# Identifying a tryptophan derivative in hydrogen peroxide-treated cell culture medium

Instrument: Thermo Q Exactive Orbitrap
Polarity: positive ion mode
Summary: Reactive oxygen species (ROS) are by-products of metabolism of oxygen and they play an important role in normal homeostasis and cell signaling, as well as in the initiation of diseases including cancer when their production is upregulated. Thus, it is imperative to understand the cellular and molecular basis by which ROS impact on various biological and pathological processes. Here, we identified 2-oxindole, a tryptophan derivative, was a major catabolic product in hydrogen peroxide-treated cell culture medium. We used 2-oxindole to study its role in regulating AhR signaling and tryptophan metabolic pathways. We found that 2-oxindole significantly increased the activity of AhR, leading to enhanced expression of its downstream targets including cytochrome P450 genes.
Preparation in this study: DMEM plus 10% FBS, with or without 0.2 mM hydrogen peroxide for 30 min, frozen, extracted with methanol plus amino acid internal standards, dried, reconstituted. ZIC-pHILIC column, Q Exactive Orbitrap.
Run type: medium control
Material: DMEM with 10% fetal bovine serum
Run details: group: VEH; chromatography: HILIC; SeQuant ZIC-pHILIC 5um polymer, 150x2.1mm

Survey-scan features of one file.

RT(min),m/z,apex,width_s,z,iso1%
13.98,183.9650,2.7e4,11,-,-
14.00,246.6546,3.1e4,16,-,-
14.00,224.9785,2.8e4,16,-,-
14.00,245.1497,2.7e4,19,-,-
14.02,247.1564,5.7e4,21,-,-
14.02,263.0532,3.0e4,38,-,-
14.02,314.1102,2.6e4,37,-,-
14.05,249.6647,5.6e4,19,-,-
14.05,247.6580,4.4e4,18,-,-
14.05,246.1529,3.2e4,16,-,-
14.10,643.1674,1.8e5,16,-,-
14.10,640.1574,9.7e4,16,-,-
14.10,312.1969,9.5e4,11,-,-
14.10,184.1175,7.3e4,14,-,-
14.10,311.1940,5.3e4,11,-,-
14.10,743.1413,4.2e4,19,-,-
14.12,645.1740,2.8e5,16,1,13
14.12,307.5843,2.4e5,15,-,-
14.12,685.1061,1.1e5,12,-,-
14.12,642.1642,7.8e4,13,-,-
14.12,164.9812,6.6e4,151,-,-
14.12,683.0994,6.5e4,13,1,33
14.12,310.9959,5.5e4,15,2,28
14.12,303.5860,5.0e4,15,-,-
14.12,622.9073,4.6e4,13,-,-
14.12,623.4685,4.4e4,12,-,-
14.12,285.1290,4.3e4,13,-,-
14.12,400.2433,4.0e4,63,-,-
14.12,283.1225,3.1e4,13,-,-
14.12,309.4918,3.0e4,15,-,-
14.12,290.1451,2.9e4,9,-,-
14.12,309.6887,2.6e4,12,-,-
14.12,342.0523,2.6e4,12,-,-
14.15,307.0826,1.9e5,13,-,-
14.15,311.5927,1.3e5,12,-,-
14.15,280.0814,7.9e4,13,-,-
14.15,487.1257,5.9e4,12,-,-
14.15,355.0729,5.0e4,13,-,-
14.15,716.1427,4.6e4,17,-,-
14.15,166.9799,4.6e4,47,-,-
